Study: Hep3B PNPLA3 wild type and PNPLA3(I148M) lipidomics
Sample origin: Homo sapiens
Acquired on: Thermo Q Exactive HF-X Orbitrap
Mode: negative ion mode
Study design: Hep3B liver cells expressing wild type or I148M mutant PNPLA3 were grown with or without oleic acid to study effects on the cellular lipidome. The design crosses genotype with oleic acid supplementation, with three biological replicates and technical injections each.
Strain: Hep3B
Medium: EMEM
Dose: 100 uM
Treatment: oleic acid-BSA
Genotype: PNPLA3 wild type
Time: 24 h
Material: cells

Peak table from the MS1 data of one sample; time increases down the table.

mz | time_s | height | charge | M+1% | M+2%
749.602 | 535 | 3.3e5 | - | - | -
826.396 | 535 | 1.5e5 | - | - | -
812.726 | 535 | 1.4e5 | - | - | -
743.487 | 535 | 1.3e5 | 1 | 49 | -
1085.451 | 535 | 1.2e5 | - | - | -
1091.467 | 535 | 1.1e5 | - | - | -
904.492 | 535 | 1.1e5 | - | - | -
896.553 | 535 | 1.1e5 | - | - | -
221.154 | 535 | 9.0e4 | - | - | -
243.160 | 535 | 7.6e4 | - | - | -
207.088 | 535 | 7.1e4 | - | - | -
205.131 | 535 | 6.9e4 | - | - | -
242.176 | 535 | 6.4e4 | - | - | -
681.615 | 536 | 3.0e5 | 1 | 49 | -
473.282 | 536 | 2.9e5 | 1 | 24 | -
743.595 | 536 | 2.4e5 | 1 | 37 | -
819.957 | 536 | 2.3e5 | 1 | 50 | -
214.417 | 536 | 2.0e5 | - | - | -
829.591 | 536 | 1.9e5 | 1 | 62 | -
839.619 | 536 | 1.6e5 | 1 | 57 | 101
821.571 | 536 | 1.4e5 | - | - | -
204.879 | 536 | 1.3e5 | - | - | -
204.885 | 536 | 1.3e5 | - | - | -
794.555 | 536 | 1.2e5 | - | - | -
239.092 | 536 | 1.1e5 | - | - | -
411.384 | 536 | 1.0e5 | - | - | -
1494.053 | 536 | 1.0e5 | - | - | -
236.105 | 536 | 8.9e4 | - | - | -
789.528 | 536 | 6.3e4 | - | - | -
202.928 | 536 | 5.9e4 | - | - | -
735.581 | 537 | 3.1e5 | 1 | 44 | 32
407.168 | 537 | 1.8e5 | - | - | -
1017.462 | 537 | 1.6e5 | 1 | 45 | -
481.332 | 537 | 1.5e5 | - | - | -
727.599 | 537 | 1.5e5 | 1 | 68 | -
302.828 | 537 | 1.0e5 | - | - | -
233.930 | 537 | 8.7e4 | - | - | -
773.642 | 537 | 8.4e4 | - | - | -
312.172 | 537 | 6.7e4 | - | - | -
933.501 | 537 | 6.6e4 | - | - | -
949.475 | 537 | 2.3e5 | 1 | 43 | -
552.463 | 537 | 1.8e5 | 1 | 50 | -
750.606 | 537 | 1.7e5 | - | - | -
796.590 | 537 | 1.7e5 | - | - | -
812.585 | 538 | 1.8e5 | - | - | -
659.512 | 539 | 3.3e5 | 1 | 53 | -
787.522 | 539 | 2.0e5 | 1 | 47 | -
218.877 | 539 | 6.3e4 | - | - | -
1066.653 | 540 | 7.9e4 | - | - | -
368.961 | 540 | 5.1e4 | - | - | -
1354.783 | 542 | 1.7e5 | 1 | 70 | 39
857.527 | 542 | 9.8e4 | - | - | -
216.879 | 542 | 6.7e4 | - | - | -
758.476 | 542 | 6.7e4 | - | - | -
446.906 | 542 | 6.0e4 | - | - | -
498.153 | 542 | 4.0e4 | - | - | -
297.059 | 542 | 3.9e4 | - | - | -
250.964 | 543 | 6.8e4 | - | - | -
721.492 | 543 | 4.4e4 | - | - | -
210.969 | 544 | 4.5e4 | - | - | -
520.910 | 544 | 4.4e4 | - | - | -
834.511 | 544 | 4.4e4 | - | - | -
316.948 | 545 | 6.8e4 | - | - | -
348.954 | 545 | 4.9e4 | - | - | -
691.555 | 545 | 4.6e4 | - | - | -
718.574 | 546 | 1.0e5 | - | - | -
783.519 | 546 | 5.5e4 | - | - | -
871.548 | 546 | 4.3e4 | - | - | -
869.519 | 547 | 1.8e5 | 1 | 46 | -
804.519 | 547 | 5.4e4 | - | - | -
820.566 | 547 | 5.2e4 | - | - | -
304.914 | 547 | 4.7e4 | - | - | -
760.489 | 548 | 1.7e5 | - | - | -
314.112 | 548 | 6.4e4 | - | - | -
452.923 | 548 | 4.0e4 | - | - | -
224.880 | 549 | 6.6e4 | - | - | -
204.940 | 549 | 3.8e4 | - | - | -
704.466 | 549 | 2.6e5 | 1 | 45 | 13
275.076 | 549 | 7.2e4 | - | - | -
767.487 | 550 | 8.8e4 | 1 | 45 | -
1219.693 | 550 | 4.0e4 | - | - | -
749.600 | 551 | 2.1e5 | 1 | 51 | -
681.615 | 551 | 9.0e4 | 1 | 45 | -
881.477 | 551 | 7.1e4 | - | - | -
868.571 | 551 | 6.2e4 | - | - | -
716.531 | 551 | 5.7e4 | - | - | -
791.489 | 551 | 5.1e4 | - | - | -
310.931 | 552 | 6.7e4 | - | - | -
1017.500 | 552 | 6.3e4 | - | - | -
842.555 | 552 | 6.2e4 | - | - | -
359.071 | 552 | 4.9e4 | - | - | -
701.584 | 553 | 3.5e5 | - | - | -
813.491 | 553 | 2.6e5 | 1 | 44 | -
662.476 | 553 | 1.3e5 | 1 | 39 | -
746.477 | 553 | 7.7e4 | - | - | -
727.648 | 553 | 6.8e4 | - | - | -
950.515 | 553 | 6.7e4 | - | - | -
943.496 | 553 | 5.5e4 | - | - | -
283.191 | 553 | 5.1e4 | - | - | -
784.521 | 553 | 5.0e4 | - | - | -
875.461 | 553 | 4.8e4 | - | - | -
745.917 | 553 | 4.6e4 | - | - | -
409.311 | 553 | 4.2e4 | - | - | -
762.539 | 553 | 3.7e4 | - | - | -
863.506 | 554 | 1.7e5 | 1 | 42 | -
775.618 | 554 | 8.5e4 | - | - | -
875.508 | 554 | 8.1e4 | 1 | 44 | -
728.603 | 554 | 7.1e4 | - | - | -
236.930 | 554 | 5.8e4 | - | - | -
931.493 | 554 | 5.7e4 | - | - | -
703.591 | 554 | 5.7e4 | - | - | -
745.162 | 554 | 4.9e4 | - | - | -
858.473 | 554 | 4.1e4 | - | - | -
793.504 | 555 | 1.6e5 | 1 | 51 | -
790.485 | 555 | 1.0e5 | - | - | -
802.465 | 555 | 6.5e4 | - | - | -
791.614 | 555 | 5.7e4 | - | - | -
869.574 | 555 | 5.2e4 | - | - | -
430.069 | 555 | 4.9e4 | - | - | -
329.233 | 555 | 3.7e4 | - | - | -
657.499 | 556 | 1.2e5 | - | - | -
634.446 | 557 | 5.7e4 | - | - | -
1011.483 | 557 | 3.8e4 | - | - | -
221.878 | 559 | 6.0e4 | - | - | -
242.994 | 559 | 5.4e4 | - | - | -
898.560 | 559 | 1.5e5 | 1 | 54 | -
957.508 | 559 | 5.5e4 | - | - | -
401.082 | 559 | 5.4e4 | - | - | -
1054.653 | 560 | 2.1e5 | 1 | 80 | 25
810.533 | 560 | 1.7e5 | 1 | 58 | -
678.471 | 560 | 4.2e4 | - | - | -
1025.498 | 560 | 4.1e4 | - | - | -
1305.087 | 560 | 4.0e4 | - | - | -
889.521 | 561 | 1.5e5 | 1 | 59 | -
559.400 | 561 | 7.5e4 | 1 | 40 | -
378.918 | 561 | 5.9e4 | - | - | -
831.504 | 561 | 4.2e4 | - | - | -
629.442 | 561 | 4.1e4 | - | - | -
269.212 | 561 | 4.0e4 | - | - | -
786.531 | 561 | 3.9e4 | - | - | -
486.997 | 563 | 4.4e4 | - | - | -
984.521 | 563 | 4.0e4 | - | - | -
940.567 | 564 | 2.7e5 | 1 | 69 | -
839.505 | 564 | 2.6e5 | 1 | 61 | 22
949.511 | 564 | 9.4e4 | - | - | -
916.532 | 564 | 8.8e4 | 1 | 60 | -
907.493 | 564 | 7.8e4 | 1 | 70 | -
788.523 | 564 | 5.2e4 | 1 | 62 | -
969.462 | 564 | 4.2e4 | - | - | -
1287.741 | 564 | 3.8e4 | - | - | -
901.476 | 565 | 6.7e4 | - | - | -
730.467 | 565 | 5.1e4 | - | - | -
924.576 | 565 | 4.7e4 | - | - | -
762.499 | 566 | 3.5e5 | 1 | 20 | -
813.541 | 566 | 9.0e4 | - | - | -
810.504 | 566 | 7.2e4 | - | - | -
1086.679 | 566 | 6.0e4 | 1 | 95 | -
975.478 | 566 | 5.5e4 | - | - | -
595.325 | 566 | 5.1e4 | - | - | -
792.540 | 567 | 5.4e4 | 1 | 58 | -
742.548 | 568 | 2.9e5 | 1 | 45 | 12
754.503 | 568 | 1.1e5 | 1 | 59 | -
918.547 | 568 | 6.3e4 | 1 | 48 | -
1020.463 | 568 | 5.7e4 | - | - | -
953.481 | 568 | 4.7e4 | - | - | -
212.964 | 568 | 4.2e4 | - | - | -
1014.446 | 568 | 4.1e4 | - | - | -
329.233 | 568 | 3.7e4 | - | - | -
688.492 | 569 | 2.6e5 | 1 | 45 | 14
836.546 | 569 | 2.0e5 | 1 | 39 | -
751.523 | 569 | 1.9e5 | 1 | 25 | -
871.549 | 569 | 5.9e4 | - | - | -
748.592 | 569 | 5.7e4 | - | - | -
696.542 | 569 | 4.7e4 | - | - | -
660.461 | 570 | 2.4e5 | - | - | -
816.501 | 570 | 3.1e5 | 1 | 55 | 17
946.459 | 570 | 4.3e4 | - | - | -
369.337 | 570 | 3.7e4 | - | - | -
952.475 | 571 | 7.7e4 | - | - | -
866.516 | 571 | 6.3e4 | - | - | -
878.472 | 571 | 5.0e4 | - | - | -
884.488 | 572 | 1.1e5 | 1 | 61 | -
975.524 | 572 | 9.9e4 | 1 | 61 | -
608.451 | 572 | 6.4e4 | - | - | -
680.466 | 573 | 1.5e5 | 1 | 43 | -
783.513 | 573 | 4.4e4 | - | - | -
540.463 | 573 | 3.8e4 | - | - | -
828.479 | 574 | 2.0e5 | 1 | 52 | 22
964.454 | 574 | 5.6e4 | - | - | -
756.482 | 574 | 4.6e4 | - | - | -
804.531 | 575 | 3.5e5 | 1 | 46 | -
706.466 | 575 | 3.0e5 | 1 | 34 | -
661.465 | 575 | 1.1e5 | - | - | -
896.467 | 575 | 1.0e5 | 1 | 49 | -
874.483 | 575 | 5.2e4 | - | - | -
818.555 | 575 | 4.2e4 | - | - | -
666.493 | 575 | 3.9e4 | - | - | -
1032.439 | 575 | 3.8e4 | - | - | -
721.551 | 576 | 2.4e5 | 1 | 51 | 14
744.520 | 576 | 5.6e4 | - | - | -
652.456 | 576 | 5.1e4 | - | - | -
564.403 | 577 | 2.2e5 | 1 | 29 | -
733.504 | 577 | 1.3e5 | 1 | 52 | -
869.520 | 577 | 1.0e5 | 1 | 54 | -
890.451 | 577 | 5.4e4 | - | - | -
771.580 | 577 | 4.8e4 | - | - | -
778.464 | 577 | 4.2e4 | - | - | -
783.586 | 577 | 3.8e4 | - | - | -
356.144 | 578 | 4.0e4 | - | - | -
401.083 | 578 | 3.7e4 | - | - | -
804.575 | 579 | 6.5e4 | - | - | -
847.547 | 579 | 5.4e4 | - | - | -
304.914 | 579 | 4.2e4 | - | - | -
730.503 | 579 | 4.2e4 | - | - | -
874.561 | 580 | 2.1e5 | 1 | 69 | 21
743.487 | 580 | 3.6e4 | - | - | -
978.491 | 580 | 6.1e4 | - | - | -
716.614 | 580 | 4.1e4 | - | - | -
212.979 | 581 | 3.2e5 | - | - | -
910.505 | 581 | 1.0e5 | - | - | -
951.234 | 582 | 1.2e5 | 1 | 79 | 55
922.483 | 582 | 7.0e4 | - | - | -
228.994 | 582 | 5.0e4 | - | - | -
854.496 | 583 | 1.9e5 | 1 | 58 | -
893.535 | 583 | 8.1e4 | - | - | -
905.491 | 583 | 4.1e4 | - | - | -
1084.663 | 584 | 2.5e5 | 1 | 58 | 17
780.518 | 584 | 1.4e5 | 1 | 50 | -
770.537 | 584 | 4.5e4 | - | - | -
527.466 | 584 | 4.3e4 | - | - | -
283.191 | 584 | 4.0e4 | - | - | -
793.503 | 585 | 1.8e5 | 1 | 59 | -
573.416 | 585 | 1.6e5 | - | - | -
993.493 | 585 | 9.4e4 | 1 | 77 | -
280.983 | 585 | 8.0e4 | - | - | -
239.128 | 585 | 3.9e4 | - | - | -
1339.734 | 586 | 1.2e5 | - | - | -
987.477 | 586 | 4.8e4 | - | - | -
256.955 | 586 | 4.0e4 | - | - | -
1225.743 | 587 | 7.9e4 | 1 | 96 | -
1274.756 | 587 | 7.1e4 | - | - | -
805.483 | 587 | 5.8e4 | - | - | -
796.634 | 587 | 3.9e4 | - | - | -
904.487 | 588 | 7.8e4 | - | - | -
825.594 | 588 | 5.9e4 | - | - | -
812.546 | 588 | 4.3e4 | - | - | -
715.512 | 589 | 1.3e5 | - | - | -
889.520 | 589 | 8.2e4 | - | - | -
794.556 | 589 | 5.5e4 | - | - | -
831.647 | 589 | 5.3e4 | - | - | -
495.478 | 589 | 3.9e4 | - | - | -
900.576 | 589 | 1.2e5 | 1 | 84 | -
829.592 | 589 | 1.1e5 | - | - | -
846.530 | 589 | 6.2e4 | - | - | -
227.092 | 589 | 5.7e4 | - | - | -
728.604 | 589 | 5.6e4 | - | - | -
764.523 | 590 | 1.3e5 | - | - | -
714.508 | 591 | 2.5e5 | - | - | -
1013.491 | 591 | 2.3e5 | 1 | 57 | -
1087.494 | 591 | 2.0e5 | 1 | 61 | -
901.507 | 591 | 1.4e5 | - | - | -
1081.478 | 591 | 1.4e5 | 1 | 74 | -
839.619 | 591 | 1.1e5 | 1 | 61 | -
1573.081 | 591 | 7.7e4 | - | - | -
1155.482 | 591 | 7.3e4 | - | - | -
847.537 | 591 | 5.6e4 | - | - | -
271.228 | 591 | 5.4e4 | - | - | -
527.338 | 591 | 4.2e4 | - | - | -
1613.063 | 592 | 2.1e5 | 1 | 61 | 40
891.238 | 592 | 1.8e5 | - | - | -
875.930 | 592 | 1.7e5 | - | - | -
214.134 | 592 | 1.6e5 | - | - | -
860.591 | 592 | 1.5e5 | 1 | 36 | -
727.600 | 592 | 1.4e5 | - | - | -
727.648 | 592 | 1.3e5 | - | - | -
876.919 | 592 | 9.8e4 | - | - | -
220.889 | 592 | 7.9e4 | - | - | -
1768.074 | 593 | 3.1e5 | 1 | 106 | 50
743.595 | 593 | 1.2e5 | - | - | -
883.029 | 593 | 1.2e5 | - | - | -
967.495 | 593 | 8.7e4 | 1 | 69 | -
743.634 | 593 | 8.5e4 | - | - | -
220.883 | 593 | 7.8e4 | - | - | -
210.883 | 593 | 7.7e4 | - | - | -
221.135 | 593 | 7.2e4 | - | - | -
844.523 | 593 | 5.9e4 | - | - | -
221.140 | 593 | 5.7e4 | - | - | -
299.919 | 594 | 2.2e5 | - | - | -
214.412 | 594 | 1.5e5 | - | - | -
922.611 | 594 | 1.2e5 | 1 | 44 | -
1790.054 | 594 | 9.5e4 | 1 | 125 | -
787.475 | 594 | 6.8e4 | - | - | -
474.286 | 594 | 5.2e4 | - | - | -
232.931 | 594 | 4.8e4 | - | - | -
748.619 | 595 | 6.0e4 | - | - | -
804.479 | 597 | 2.6e5 | 1 | 45 | -
822.452 | 597 | 1.0e5 | - | - | -
816.436 | 597 | 5.7e4 | - | - | -
218.877 | 597 | 4.6e4 | - | - | -
720.527 | 597 | 4.2e4 | - | - | -
718.482 | 598 | 2.2e5 | - | - | -
754.464 | 598 | 1.8e5 | 1 | 41 | -
872.467 | 598 | 1.3e5 | 1 | 39 | -
866.451 | 598 | 6.8e4 | - | - | -
384.935 | 598 | 6.3e4 | - | - | -
356.144 | 598 | 4.6e4 | - | - | -
850.489 | 598 | 8.8e4 | - | - | -
978.490 | 598 | 4.7e4 | - | - | -
316.948 | 598 | 3.7e4 | - | - | -
763.561 | 599 | 1.7e5 | 1 | 42 | -
837.549 | 599 | 9.4e4 | - | - | -
869.533 | 599 | 7.3e4 | - | - | -
800.474 | 599 | 6.7e4 | - | - | -
228.905 | 599 | 6.2e4 | - | - | -
940.455 | 599 | 6.0e4 | - | - | -
300.096 | 600 | 8.7e4 | - | - | -
312.172 | 600 | 5.6e4 | - | - | -
230.986 | 600 | 3.7e4 | - | - | -
803.554 | 601 | 9.3e4 | - | - | -
529.390 | 601 | 7.1e4 | - | - | -
960.454 | 602 | 6.5e4 | - | - | -
1034.457 | 602 | 5.8e4 | - | - | -
232.986 | 602 | 5.7e4 | - | - | -
898.482 | 603 | 2.2e5 | 1 | 52 | -
780.480 | 603 | 1.1e5 | - | - | -
966.470 | 603 | 1.0e5 | 1 | 43 | -
927.522 | 603 | 6.1e4 | - | - | -
1297.763 | 603 | 6.1e4 | 1 | 81 | -
848.468 | 603 | 5.7e4 | - | - | -
264.934 | 603 | 5.2e4 | - | - | -
1028.442 | 603 | 4.9e4 | - | - | -
202.133 | 603 | 3.8e4 | - | - | -
892.466 | 604 | 1.4e5 | 1 | 47 | -
876.500 | 604 | 1.4e5 | 1 | 57 | -
730.548 | 604 | 1.2e5 | 1 | 45 | -
202.129 | 604 | 4.0e4 | - | - | -
748.488 | 605 | 2.9e5 | 1 | 50 | -
1109.694 | 605 | 5.9e4 | - | - | -
785.537 | 606 | 2.5e5 | 1 | 37 | -
862.559 | 606 | 1.7e5 | 1 | 54 | -
868.532 | 606 | 1.1e5 | - | - | -
813.491 | 606 | 9.6e4 | - | - | -
738.521 | 606 | 7.7e4 | - | - | -
781.484 | 606 | 7.4e4 | - | - | -
1588.058 | 606 | 7.0e4 | 1 | 128 | -
239.092 | 606 | 6.8e4 | - | - | -
440.419 | 606 | 6.1e4 | - | - | -
271.228 | 606 | 4.6e4 | - | - | -
810.564 | 606 | 4.5e4 | - | - | -
486.997 | 606 | 4.2e4 | - | - | -
960.520 | 606 | 1.7e5 | - | - | -
954.502 | 606 | 9.5e4 | 1 | 59 | -
740.524 | 606 | 6.8e4 | - | - | -
845.521 | 606 | 6.2e4 | - | - | -
595.325 | 606 | 4.4e4 | - | - | -
759.562 | 607 | 2.1e5 | 1 | 49 | -
1022.490 | 607 | 6.8e4 | - | - | -
203.060 | 607 | 5.2e4 | - | - | -
1848.209 | 608 | 8.1e4 | 1 | 95 | 76
1028.508 | 608 | 7.7e4 | - | - | -
1604.091 | 608 | 5.8e4 | 1 | 96 | -
233.930 | 608 | 5.1e4 | - | - | -
1136.655 | 609 | 3.0e5 | 1 | 69 | 28
961.523 | 609 | 9.9e4 | - | - | -
269.212 | 609 | 5.7e4 | - | - | -
886.545 | 609 | 5.6e4 | - | - | -
206.136 | 609 | 4.9e4 | - | - | -
938.524 | 609 | 4.5e4 | - | - | -
239.128 | 609 | 3.8e4 | - | - | -
814.522 | 610 | 4.6e4 | - | - | -
765.526 | 611 | 1.7e5 | - | - | -
894.539 | 611 | 1.1e5 | - | - | -
207.088 | 611 | 7.2e4 | - | - | -
824.980 | 611 | 6.8e4 | - | - | -
878.577 | 611 | 6.6e4 | - | - | -
206.141 | 611 | 4.9e4 | - | - | -
227.092 | 611 | 4.2e4 | - | - | -
215.092 | 611 | 4.0e4 | - | - | -
721.497 | 612 | 2.8e5 | - | - | -
910.507 | 612 | 3.7e4 | - | - | -
895.534 | 613 | 1.5e5 | 1 | 71 | -
791.543 | 613 | 1.0e5 | - | - | -
788.522 | 613 | 7.9e4 | - | - | -
1630.106 | 613 | 7.9e4 | 1 | 76 | -
871.533 | 614 | 1.8e5 | 1 | 52 | -
866.450 | 615 | 1.2e5 | 1 | 44 | -
1516.038 | 615 | 5.8e4 | 1 | 114 | -
295.228 | 615 | 4.3e4 | - | - | -
872.467 | 615 | 2.0e5 | 1 | 52 | -
986.535 | 615 | 1.1e5 | - | - | -
838.540 | 615 | 7.4e4 | - | - | -
736.860 | 615 | 6.3e4 | - | - | -
730.700 | 615 | 5.6e4 | - | - | -
264.934 | 615 | 5.5e4 | - | - | -
1542.054 | 616 | 9.2e4 | 1 | 115 | 67
850.601 | 616 | 9.1e4 | - | - | -
908.621 | 617 | 1.0e5 | - | - | -
920.554 | 617 | 7.5e4 | - | - | -
825.503 | 617 | 7.0e4 | - | - | -
980.518 | 617 | 4.7e4 | - | - | -
